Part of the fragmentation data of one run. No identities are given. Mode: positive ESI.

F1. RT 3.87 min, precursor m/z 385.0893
m/z (Th)	Intensity
325.068	100
294.049	28
385.088	22
267.067	16
229.052	9
285.079	8
326.072	7
257.082	7
349.147	3
265.054	3
67.055	3
247.048	3
253.051	3
353.063	3
109.101	3
271.061	2
295.052	2
90.948	2
83.086	2
114.091	2
137.060	2
55.935	2
239.072	2
237.057	2
255.067	2
95.086	2
201.037	2
135.117	2
116.985	2
91.055	2
138.984	2
121.101	2
119.086	1
189.005	1
85.065	1
55.055	1

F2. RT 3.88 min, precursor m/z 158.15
m/z (Th)	Intensity
106.992	100
158.154	83
125.003	76
102.092	36
128.951	28
97.008	23
78.998	21
55.935	21
135.945	14
57.071	9
117.960	9
146.961	6
90.948	4
107.951	4
72.938	4
114.972	4
88.969	3
153.956	3
76.933	3
117.935	3
131.085	2
89.940	2
73.945	2
117.070	2
63.003	2
125.962	2
60.987	2
69.070	1
70.958	1
113.964	1
130.008	1
134.987	1
88.076	1
115.964	1
55.055	1
148.018	1

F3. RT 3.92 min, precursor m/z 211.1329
m/z (Th)	Intensity
81.034	100
83.050	43
83.086	43
81.070	34
95.050	33
119.086	28
91.055	26
67.055	26
95.086	25
79.055	24
55.055	24
105.070	23
157.101	22
147.117	20
69.071	19
93.070	19
193.122	19
133.101	19
97.102	14
131.086	13
129.070	12
111.081	12
121.101	12
107.049	12
109.102	12
107.086	11
175.112	11
69.034	10
57.034	8
135.044	7
109.065	7
149.096	7
97.065	7
123.080	7
188.925	6
179.070	6

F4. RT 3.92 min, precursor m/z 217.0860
m/z (Th)	Intensity
187.075	100
157.065	56
217.086	51
129.070	41
199.075	38
157.011	36
159.080	26
141.070	24
131.086	22
169.065	21
188.079	10
173.060	10
189.091	7
61.011	5
158.068	5
142.996	4
200.078	4
186.067	3
95.050	3
139.000	3
172.052	3
159.117	3
143.049	2
130.073	2
161.059	2
132.089	2
160.084	2
174.985	2
143.085	2
115.054	2
135.043	2
170.068	2
142.073	2
131.049	2
128.062	2
95.086	1

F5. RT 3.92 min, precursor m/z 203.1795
m/z (Th)	Intensity
203.179	100
147.117	60
95.086	60
119.086	56
109.101	42
107.086	38
133.101	36
105.070	33
84.960	31
161.132	27
81.070	26
175.148	20
121.101	18
93.070	15
123.117	11
69.070	11
162.974	9
180.984	6
67.055	6
91.055	5
55.055	5
135.117	4
79.055	4
83.086	4
57.070	3
120.089	3
148.120	3
110.105	3
102.970	3
162.137	3
108.089	3
96.089	3
97.101	1
161.096	1
145.101	1
159.117	1

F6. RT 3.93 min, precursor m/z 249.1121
m/z (Th)	Intensity
249.112	100
159.080	82
187.075	56
131.086	43
204.078	40
189.091	34
161.096	34
129.070	23
171.080	20
231.101	20
157.065	16
143.086	15
216.078	14
199.075	13
170.073	12
95.086	11
133.101	11
145.064	10
81.070	7
226.954	6
173.059	6
137.096	6
144.057	6
175.075	6
203.143	5
147.117	5
128.062	5
67.055	5
188.080	5
165.127	5
133.065	5
121.101	5
226.927	5
107.086	5
93.070	5
203.070	4

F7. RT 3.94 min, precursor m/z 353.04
m/z (Th)	Intensity
338.019	100
302.042	59
289.070	45
353.042	36
335.032	35
292.013	29
307.036	28
274.047	28
317.066	21
309.016	19
321.016	17
337.011	16
303.048	15
243.065	11
233.080	10
271.060	10
301.034	9
339.021	9
293.019	9
294.027	8
277.025	7
273.040	7
290.074	6
265.025	6
259.060	6
275.010	6
320.009	6
317.024	6
318.072	5
309.052	5
276.018	5
247.016	5
279.043	5
289.035	5
229.049	3
274.080	3

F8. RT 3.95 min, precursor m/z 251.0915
m/z (Th)	Intensity
251.091	100
236.068	45
218.057	39
237.071	4
219.061	4
190.062	3
147.117	1
235.060	1
107.086	1
81.070	1
223.123	1
175.112	1

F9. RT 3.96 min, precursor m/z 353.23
m/z (Th)	Intensity
338.018	100
302.042	75
289.070	55
353.231	42
335.031	40
274.047	30
292.014	29
307.036	24
309.016	23
321.014	21
317.065	18
303.049	17
337.010	17
243.065	11
279.042	10
335.182	10
294.028	10
339.022	10
290.075	9
275.011	6
233.080	6
265.025	5
271.060	5
320.007	5
318.072	5
246.053	4
309.049	4
273.040	4
301.034	4
277.025	4
300.061	4
259.060	4
289.038	4
215.087	4
274.078	4
322.995	4

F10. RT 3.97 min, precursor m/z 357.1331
m/z (Th)	Intensity
135.044	100
137.060	46
131.049	18
163.075	7
289.086	5
136.047	5
231.080	4
161.059	4
81.070	4
95.086	3
173.060	3
149.059	3
261.091	3
175.075	3
187.075	3
263.108	2
147.045	2
291.100	1
191.070	1
151.039	1
121.101	1
67.055	1
138.063	1
163.038	1
189.054	1
109.101	1
303.101	1
132.053	1

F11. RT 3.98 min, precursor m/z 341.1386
m/z (Th)	Intensity
135.044	100
341.138	51
149.060	29
173.060	22
187.075	12
131.049	12
134.036	9
326.115	9
161.060	9
133.064	7
137.060	7
123.044	6
204.078	6
157.065	6
136.048	5
136.050	5
145.065	5
174.066	4
132.053	4
163.075	3
175.075	3
201.090	2
192.078	2
229.086	2
81.070	2
105.070	2
107.049	2
164.078	2
197.060	2
290.089	2
218.868	1
95.086	1
151.039	1
308.902	1
186.067	1
188.080	1

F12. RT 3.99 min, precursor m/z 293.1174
m/z (Th)	Intensity
133.065	100
161.060	91
131.049	64
149.060	24
293.114	20
135.044	18
121.065	16
105.070	14
235.111	11
263.106	10
91.054	8
173.060	7
186.067	7
107.049	6
103.055	5
145.065	5
185.060	5
134.068	4
93.070	4
162.063	4
95.049	4
245.095	4
171.080	3
157.064	3
151.112	3
67.055	3
107.086	3
81.070	3
95.086	3
248.084	2
119.086	2
55.019	2
79.054	2
217.101	2
133.102	2
55.055	2

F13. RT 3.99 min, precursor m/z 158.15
m/z (Th)	Intensity
106.992	100
125.003	90
128.951	30
97.008	27
55.935	24
158.154	20
78.998	20
135.945	13
117.960	9
102.092	8
146.961	8
90.948	5
153.956	4
107.951	4
72.938	4
88.969	4
114.972	3
117.935	3
76.933	3
95.050	3
57.071	2
63.003	2
125.961	2
89.940	2
130.008	2
73.945	2
60.987	2
105.045	2
135.970	2
148.018	1
131.086	1
70.958	1
115.964	1
105.935	1
113.964	1

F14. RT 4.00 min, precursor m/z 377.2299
m/z (Th)	Intensity
231.135	100
377.229	34
63.978	23
232.139	7
63.974	5
135.044	4
287.160	3
289.176	3
317.173	2
114.091	2
149.059	2
151.177	2
52.039	1

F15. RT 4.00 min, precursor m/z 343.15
m/z (Th)	Intensity
161.060	100
265.086	66
311.127	60
175.076	37
293.117	33
240.232	32
297.113	21
278.093	17
137.060	17
261.092	16
135.044	15
163.075	15
233.096	14
131.049	13
265.121	13
133.065	12
267.102	12
250.099	11
136.048	10
312.133	10
237.091	10
284.104	9
105.070	8
327.122	8
343.149	8
283.133	8
149.060	7
262.098	7
279.102	5
328.128	4
162.064	4
294.122	4
150.063	4
205.101	4
264.079	4
266.091	3

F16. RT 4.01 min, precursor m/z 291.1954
m/z (Th)	Intensity
135.080	100
119.086	96
147.080	77
81.070	73
145.101	64
107.086	55
109.065	55
79.055	54
131.086	52
117.070	48
67.055	46
105.070	46
97.102	44
91.055	42
93.070	42
121.065	37
95.086	37
55.055	36
161.096	33
273.185	32
95.050	31
69.070	30
149.096	29
291.195	28
133.101	27
121.101	27
125.096	26
143.085	26
57.034	24
83.086	24
129.070	24
55.019	22
159.117	21
157.101	21
249.148	20
109.102	19

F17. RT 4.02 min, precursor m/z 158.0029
m/z (Th)	Intensity
106.992	100
125.003	96
97.008	30
128.951	25
55.935	20
78.997	19
115.964	15
135.945	12
117.960	8
102.092	8
146.961	7
74.938	6
107.951	4
90.948	4
153.956	3
88.969	3
72.938	3
114.972	3
158.003	3
95.049	2
76.934	2
133.975	2
117.935	2
125.961	2
89.940	2
92.948	2
130.008	2
63.003	2
60.987	2
57.071	2
73.946	2
135.969	1
148.019	1
105.045	1
70.958	1
142.078	1

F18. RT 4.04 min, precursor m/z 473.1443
m/z (Th)	Intensity
149.023	100
341.065	54
193.049	53
385.091	53
359.076	28
429.118	22
175.039	15
386.095	7
342.069	7
473.145	6
150.027	5
219.065	4
360.079	4
194.052	3
133.029	3
430.124	3
131.049	3
263.092	3
64.975	2
343.081	2

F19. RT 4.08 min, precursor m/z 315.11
m/z (Th)	Intensity
299.087	100
315.113	97
300.089	26
270.083	12
298.080	8
271.090	4
269.078	4
65.008	2
283.095	2

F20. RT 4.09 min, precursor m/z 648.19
m/z (Th)	Intensity
335.088	100
336.092	23
114.092	2
221.165	1
80.103	1

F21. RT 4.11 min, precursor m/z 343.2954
m/z (Th)	Intensity
240.232	100
328.021	29
313.033	19
241.235	7
285.038	6
183.174	4
329.024	3
109.101	2
95.086	2
312.998	2
133.101	2
57.070	2
314.038	2
327.012	1
116.972	1

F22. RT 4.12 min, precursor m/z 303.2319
m/z (Th)	Intensity
159.117	100
81.070	82
99.081	82
177.127	78
69.070	48
121.065	45
109.101	36
157.101	28
149.132	26
229.159	26
121.101	25
133.101	25
145.101	24
199.148	24
105.070	24
93.070	24
95.086	23
127.112	23
217.159	23
119.086	22
107.086	21
175.112	21
285.220	19
173.133	18
131.086	17
135.117	16
211.147	13
201.164	12
123.117	12
147.117	12
161.132	12
303.232	11
175.148	11
171.117	10
187.148	10
169.101	9

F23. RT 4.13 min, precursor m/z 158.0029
m/z (Th)	Intensity
106.992	100
125.003	85
97.008	25
128.951	21
78.998	20
55.935	16
115.964	15
135.945	11
117.960	8
74.938	5
146.961	5
102.092	5
90.948	3
107.951	3
153.956	3
88.969	3
76.934	3
72.938	2
117.935	2
114.972	2
63.003	2
158.003	2
133.975	2
130.008	2
125.961	2
131.085	2
57.071	2
89.940	2
92.948	2
60.987	1
73.945	1
95.050	1
148.018	1
113.964	1
134.987	1

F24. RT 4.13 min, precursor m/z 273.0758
m/z (Th)	Intensity
273.076	100
243.065	41
228.042	22
255.065	8
244.069	4
229.046	3
213.055	2
245.080	1
227.070	1
258.053	1
104.071	1
256.068	1
137.023	1
145.101	1
225.054	1
58.066	1
241.049	1

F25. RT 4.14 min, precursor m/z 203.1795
m/z (Th)	Intensity
203.179	100
95.086	52
147.117	39
109.101	35
107.086	32
133.101	20
121.101	19
81.070	17
161.133	17
105.070	16
119.086	15
93.070	12
84.960	10
175.148	9
123.117	7
69.070	5
67.055	4
135.117	3
91.055	3
148.120	3
162.974	3
110.105	2
96.089	2
79.055	2
55.055	2
108.089	2
180.984	2
83.086	2
145.101	2
134.105	1
122.105	1
162.136	1
106.074	1
57.071	1
97.102	1
176.152	1

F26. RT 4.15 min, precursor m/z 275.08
m/z (Th)	Intensity
244.069	100
275.081	60
229.045	55
245.071	21
256.069	18
230.048	10
243.065	10
228.042	9
214.058	6
257.071	4
246.085	3
228.074	3
259.055	2
226.058	2
201.050	1
242.053	1

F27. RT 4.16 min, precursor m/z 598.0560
m/z (Th)	Intensity
598.056	100
564.014	12
326.995	9
565.022	8
328.975	5
345.006	5
582.026	4
554.032	3
346.984	3
536.023	2
507.016	2
255.066	2
537.025	1
479.021	1
522.003	1
566.024	1
308.985	1
567.001	1
508.023	1
327.997	1

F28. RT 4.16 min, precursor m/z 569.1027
m/z (Th)	Intensity
569.102	100
554.078	11
553.071	11
525.076	9
537.078	2
555.080	2
526.080	1
255.065	1
544.417	1

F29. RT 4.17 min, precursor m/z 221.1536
m/z (Th)	Intensity
93.070	100
107.086	97
81.070	44
161.132	43
203.179	33
95.086	30
79.055	30
105.070	30
119.086	29
221.154	22
121.101	20
185.132	18
133.101	15
147.117	15
69.071	14
91.055	14
55.055	11
109.102	11
143.086	10
159.117	9
175.148	9
203.143	9
83.086	8
131.086	8
161.096	7
175.112	7
67.055	7
174.985	7
95.050	7
123.081	6
109.065	6
85.065	5
108.089	5
94.074	4
147.081	4
135.117	4

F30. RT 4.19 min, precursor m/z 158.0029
m/z (Th)	Intensity
106.992	100
125.003	91
97.008	28
128.951	22
78.998	20
115.964	17
55.935	17
135.945	11
117.960	9
74.938	6
146.961	5
102.092	5
107.951	4
90.948	4
76.933	3
153.956	3
72.938	3
114.972	3
88.969	2
133.975	2
158.003	2
63.003	2
130.008	2
117.935	2
125.961	2
60.987	2
92.949	2
148.018	1
95.049	1
89.940	1
135.970	1
57.070	1
73.946	1
64.956	1
113.964	1

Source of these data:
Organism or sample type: Euphorbiaceae
Mass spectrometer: Q-Exactive Plus
Preparation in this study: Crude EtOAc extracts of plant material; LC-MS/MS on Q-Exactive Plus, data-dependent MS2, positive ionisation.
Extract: ethyl acetate
Method: Q-Exactive Plus, ddMS2, positive mode
Material: plant crude extract
Setting: New Caledonia
Data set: New Caledonian Euphorbiaceae part2
MassIVE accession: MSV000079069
